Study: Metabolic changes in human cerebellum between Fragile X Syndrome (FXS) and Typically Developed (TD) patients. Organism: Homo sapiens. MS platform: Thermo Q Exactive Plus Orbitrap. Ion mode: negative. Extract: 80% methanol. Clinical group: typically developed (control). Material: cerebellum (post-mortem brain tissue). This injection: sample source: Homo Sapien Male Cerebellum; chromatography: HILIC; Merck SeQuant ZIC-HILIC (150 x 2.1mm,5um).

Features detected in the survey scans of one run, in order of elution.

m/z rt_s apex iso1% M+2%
131.035 14 7.0e4 - -
93.008 14 4.1e4 - -
97.028 14 3.0e4 - -
225.089 14 2.9e4 - -
121.028 16 1.9e5 - -
95.979 16 2.6e4 - -
171.066 21 1.4e5 - -
131.035 21 1.4e5 - -
130.040 21 1.3e5 - -
157.051 21 1.1e5 - -
105.045 21 1.1e5 - -
118.040 21 1.0e5 - -
147.067 21 8.6e4 - -
198.078 21 6.8e4 - -
146.071 21 5.6e4 - -
172.062 21 5.2e4 - -
160.051 21 4.9e4 - -
144.056 21 4.5e4 - -
225.089 21 3.8e4 - -
228.089 21 3.0e4 - -
190.073 21 3.0e4 - -
183.067 21 2.6e4 - -
239.105 21 2.4e4 - -
241.084 21 2.2e4 - -
226.109 21 2.1e4 - -
153.991 21 2.1e4 - -
242.104 21 2.1e4 - -
240.089 21 2.1e4 - -
134.035 24 1.5e5 - -
148.051 24 1.5e5 - -
82.028 24 1.4e5 - -
150.066 24 1.4e5 - -
136.050 24 1.4e5 - -
92.024 24 1.3e5 - -
120.056 24 1.3e5 - -
163.062 24 1.2e5 - -
186.078 24 1.2e5 - -
99.019 24 1.1e5 - -
122.035 24 1.1e5 - -
82.040 24 1.1e5 - -
114.018 24 1.0e5 - -
133.051 24 1.0e5 - -
124.050 24 9.4e4 - -
159.067 24 8.9e4 - -
138.066 24 8.8e4 - -
107.024 24 8.6e4 - -
162.066 24 8.5e4 - -
121.051 24 8.0e4 - -
110.035 24 7.9e4 - -
95.024 24 7.7e4 - -
111.055 24 7.7e4 - -
125.035 24 7.1e4 - -
175.062 24 6.9e4 - -
108.019 24 6.8e4 - -
177.077 24 6.1e4 - -
97.039 24 5.7e4 - -
134.071 24 5.2e4 - -
189.077 24 5.0e4 - -
173.046 24 4.5e4 - -
165.077 24 4.5e4 - -
149.046 24 4.3e4 - -
216.089 24 4.1e4 - -
161.045 24 3.9e4 - -
108.055 24 3.7e4 - -
113.034 24 3.6e4 - -
184.062 24 2.5e4 - -
100.003 24 2.2e4 - -
116.071 24 2.1e4 - -
229.084 24 2.0e4 - -
91.930 26 2.3e4 - -
137.923 27 2.3e4 - -
91.021 30 1.9e5 - -
122.024 30 2.0e4 - -
131.035 32 8.3e4 - -
122.032 35 2.2e4 - -
199.097 36 2.6e4 - -
168.102 36 2.3e4 - -
84.008 37 1.9e5 - -
75.007 37 1.5e5 - -
95.979 37 2.2e4 - -
131.070 39 2.8e4 - -
155.070 39 2.2e4 - -
183.138 40 2.2e4 - -
170.101 40 2.0e4 - -
255.246 40 2.0e4 - -
91.029 45 1.3e5 - -
131.035 45 8.3e4 - -
225.089 45 3.0e4 - -
173.117 48 2.8e4 - -
159.102 48 2.4e4 - -
133.991 49 2.0e5 - -
157.051 51 1.3e5 - -
114.933 51 1.1e5 - -
173.082 51 7.3e4 - -
187.062 51 4.9e4 - -
225.089 51 4.1e4 - -
214.071 51 2.7e4 - -
228.089 51 2.2e4 - -
166.914 54 3.1e4 - -
120.065 55 1.1e5 - -
115.050 55 2.8e4 - -
97.028 55 2.6e4 - -
99.044 55 2.1e4 - -
82.028 57 1.9e5 - -
92.024 57 1.8e5 - -
148.051 57 1.8e5 - -
136.051 57 1.7e5 - -
120.056 57 1.7e5 - -
131.035 57 1.7e5 - -
134.035 57 1.5e5 - -
150.066 57 1.5e5 - -
171.066 57 1.5e5 - -
105.045 57 1.4e5 - -
82.040 57 1.3e5 - -
163.062 57 1.3e5 - -
124.050 57 1.3e5 - -
138.066 57 1.2e5 - -
130.040 57 1.2e5 - -
133.051 57 1.2e5 - -
159.067 57 1.2e5 - -
86.023 57 1.2e5 - -
99.019 57 1.1e5 - -
107.024 57 1.1e5 - -
122.035 57 1.1e5 - -
118.040 57 9.3e4 - -
111.055 57 9.2e4 - -
121.051 57 8.7e4 - -
162.066 57 8.7e4 - -
108.019 57 8.6e4 - -
147.067 57 8.0e4 - -
110.035 57 7.6e4 - -
177.077 57 6.7e4 - -
97.039 57 6.5e4 - -
173.046 57 6.0e4 - -
161.046 57 5.4e4 - -
113.034 57 4.0e4 - -
160.948 57 3.9e4 - -
139.050 57 3.3e4 - -
225.089 57 3.2e4 - -
201.077 57 3.1e4 - -
116.034 57 2.7e4 - -
255.100 57 2.1e4 - -
242.105 57 2.0e4 - -
121.028 58 1.8e5 - -
155.070 58 2.2e4 - -
183.102 58 2.0e4 - -
91.029 61 7.6e4 - -
175.062 61 2.5e4 - -
153.991 62 2.6e4 - -
82.960 64 2.3e4 - -
214.071 65 2.2e4 - -
173.117 67 2.6e4 - -
191.107 67 2.1e4 - -
172.105 67 2.0e4 - -
122.032 68 2.3e4 - -
186.114 68 2.1e4 - -
122.966 70 2.3e4 - -
122.024 71 2.3e4 - -
213.149 71 2.3e4 - -
116.923 71 2.1e4 - -
171.066 73 1.5e5 - -
91.029 73 1.4e5 - -
157.051 73 1.4e5 - -
120.056 73 1.4e5 - -
131.035 73 1.3e5 - -
134.035 73 1.3e5 - -
130.040 73 1.1e5 - -
105.045 73 1.1e5 - -
163.062 73 1.1e5 - -
133.051 73 1.1e5 - -
118.040 73 9.8e4 - -
186.078 73 9.6e4 - -
159.066 73 9.5e4 - -
147.067 73 8.2e4 - -
198.078 73 7.6e4 - -
162.066 73 7.3e4 - -
189.077 73 7.2e4 - -
175.062 73 6.1e4 - -
173.046 73 4.8e4 - -
225.089 73 3.5e4 - -
228.089 73 2.5e4 - -
230.104 73 2.4e4 - -
243.100 73 2.4e4 - -
113.023 73 2.1e4 - -
257.116 73 2.0e4 - -
213.143 73 2.0e4 - -
200.173 74 2.2e4 - -
114.933 76 1.4e5 - -
133.991 77 1.7e5 - -
207.138 77 2.2e4 - -
99.019 78 1.3e5 - -
225.089 78 6.1e4 - -
111.019 78 5.9e4 - -
152.046 78 5.6e4 - -
228.089 78 4.0e4 - -
119.024 78 3.7e4 - -
243.100 78 3.4e4 - -
115.050 78 3.2e4 - -
151.050 78 2.9e4 - -
251.105 78 2.8e4 - -
230.104 78 2.4e4 - -
229.084 78 2.2e4 - -
116.034 78 2.1e4 - -
232.084 78 2.1e4 - -
148.051 80 1.9e5 - -
136.051 80 1.8e5 - -
134.035 80 1.8e5 - -
92.024 80 1.7e5 - -
157.051 80 1.7e5 - -
90.008 80 1.6e5 - -
150.066 80 1.6e5 - -
133.051 80 1.5e5 - -
130.040 80 1.4e5 - -
122.035 80 1.4e5 - -
159.067 80 1.4e5 - -
186.078 80 1.4e5 - -
163.062 80 1.4e5 - -
105.045 80 1.3e5 - -
124.050 80 1.3e5 - -
147.067 80 1.2e5 - -
118.040 80 1.2e5 - -
121.051 80 1.2e5 - -
175.062 80 1.1e5 - -
107.024 80 1.1e5 - -
162.066 80 1.0e5 - -
144.056 80 8.6e4 - -
173.082 80 8.4e4 - -
110.035 80 8.2e4 - -
146.071 80 8.2e4 - -
95.024 80 7.1e4 - -
108.019 80 6.5e4 - -
187.062 80 6.4e4 - -
125.035 80 5.9e4 - -
146.035 80 5.6e4 - -
214.073 80 4.4e4 - -
135.055 80 4.2e4 - -
113.034 80 4.1e4 - -
96.055 80 4.0e4 - -
191.093 80 3.5e4 - -
158.071 80 3.2e4 - -
239.105 80 2.9e4 - -
94.029 80 2.7e4 - -
241.084 80 2.6e4 - -
137.046 80 2.6e4 - -
199.073 80 2.6e4 - -
189.041 80 2.3e4 - -
185.046 80 2.3e4 - -
134.894 81 1.9e5 - -
225.089 83 4.7e4 - -
123.019 83 4.3e4 - -
228.089 83 4.0e4 - -
255.100 83 2.9e4 - -
204.913 83 2.8e4 - -
242.104 83 2.1e4 - -
82.028 84 1.9e5 - -
75.007 84 1.6e5 - -
82.040 84 1.2e5 - -
138.066 84 1.1e5 - -
111.055 84 1.0e5 - -
114.018 84 9.8e4 - -
86.023 84 9.2e4 - -
149.046 84 7.4e4 - -
173.046 84 6.3e4 - -
97.039 84 5.4e4 - -
100.039 84 4.8e4 - -
139.050 84 4.4e4 - -
166.061 84 4.0e4 - -
203.093 84 3.7e4 - -
135.067 84 3.2e4 - -
127.050 84 3.2e4 - -
169.086 84 2.8e4 - -
110.043 84 2.7e4 - -
151.062 84 2.5e4 - -
200.173 84 2.4e4 - -
133.065 84 2.4e4 - -
84.008 86 1.9e5 - -
97.028 86 3.2e4 - -
145.086 86 2.5e4 - -
170.081 86 2.1e4 - -
224.094 87 2.6e4 - -
207.139 89 2.9e4 - -
130.050 89 2.6e4 - -
155.070 89 2.3e4 - -
209.001 90 2.7e4 - -
138.019 90 2.2e4 - -
106.917 90 2.1e4 - -
183.138 92 2.5e4 - -
134.922 93 2.5e4 - -
228.089 96 4.0e4 - -
239.105 96 3.8e4 - -
230.104 96 3.6e4 - -
251.105 96 3.3e4 - -
224.094 96 2.9e4 - -
243.100 96 2.8e4 - -
199.061 96 2.7e4 - -
255.100 96 2.6e4 - -
199.097 96 2.4e4 - -
159.918 96 2.3e4 - -
241.084 96 2.2e4 - -
116.923 96 2.0e4 - -
264.100 96 2.0e4 - -
200.173 100 2.5e4 - -
151.050 102 2.7e4 - -
122.032 102 2.4e4 - -
99.044 103 2.1e4 - -
95.979 103 2.0e4 - -
131.035 105 1.9e5 - -
148.051 105 1.9e5 - -
134.035 105 1.8e5 - -
157.051 105 1.6e5 - -
130.040 105 1.4e5 - -
159.067 105 1.3e5 - -
105.045 105 1.3e5 - -
118.040 105 1.1e5 - -
162.066 105 9.8e4 - -
175.062 105 9.7e4 - -
177.077 105 8.5e4 - -
189.077 105 8.2e4 - -
213.089 105 7.8e4 - -
172.062 105 7.5e4 - -
93.008 105 5.9e4 - -
225.089 105 5.8e4 - -
210.078 105 5.7e4 - -
161.046 105 5.5e4 - -
144.056 105 5.4e4 - -
190.073 105 5.4e4 - -
184.062 105 5.2e4 - -
161.082 105 5.0e4 - -
216.089 105 4.8e4 - -
202.073 105 4.7e4 - -
146.035 105 4.5e4 - -
164.046 105 4.4e4 - -
158.046 105 4.3e4 - -
212.094 105 4.3e4 - -
96.055 105 4.1e4 - -
200.094 105 4.1e4 - -
191.093 105 3.9e4 - -
160.051 105 3.8e4 - -
203.093 105 3.8e4 - -
164.082 105 3.7e4 - -
162.078 105 3.3e4 - -
116.024 105 3.1e4 - -
110.043 105 3.1e4 - -
133.059 105 2.9e4 - -
156.056 105 2.8e4 - -
119.060 105 2.5e4 - -
153.030 105 2.4e4 - -
183.067 105 2.4e4 - -
188.093 105 2.1e4 - -
211.073 105 2.0e4 - -
251.105 105 2.1e4 - -
82.028 106 1.8e5 - -
163.062 106 1.7e5 - -
123.055 106 1.7e5 - -
186.078 106 1.7e5 - -
150.066 106 1.6e5 - -
133.051 106 1.3e5 - -
138.066 106 1.2e5 - -
121.051 106 1.2e5 - -
124.050 106 1.2e5 - -
107.024 106 1.1e5 - -
111.055 106 9.5e4 - -
110.035 106 9.5e4 - -
173.082 106 9.1e4 - -
125.034 106 8.6e4 - -
137.035 106 8.2e4 - -
146.071 106 8.1e4 - -
165.077 106 6.1e4 - -
76.003 106 6.0e4 - -
134.071 106 5.9e4 - -
108.055 106 5.4e4 - -
214.073 106 5.0e4 - -
152.046 106 5.0e4 - -
204.088 106 4.6e4 - -
94.003 106 4.3e4 - -
120.019 106 4.2e4 - -
104.024 106 4.0e4 - -
119.024 106 3.8e4 - -
135.055 106 3.7e4 - -
138.030 106 3.6e4 - -
150.030 106 3.4e4 - -
140.045 106 3.3e4 - -
139.050 106 3.3e4 - -
127.050 106 3.1e4 - -
191.057 106 2.9e4 - -
158.071 106 2.8e4 - -
132.019 106 2.3e4 - -
115.014 106 2.0e4 - -
145.086 108 2.5e4 - -
97.028 109 3.1e4 - -
110.975 109 3.0e4 - -
213.149 109 2.9e4 - -
493.336 109 2.5e4 - -
255.247 109 2.1e4 - -
904.620 111 1.1e5 46 -
888.625 111 1.0e5 59 20
906.636 111 7.0e4 - -
806.547 111 5.5e4 46 -
918.636 111 2.7e4 - -
487.290 111 2.0e4 - -
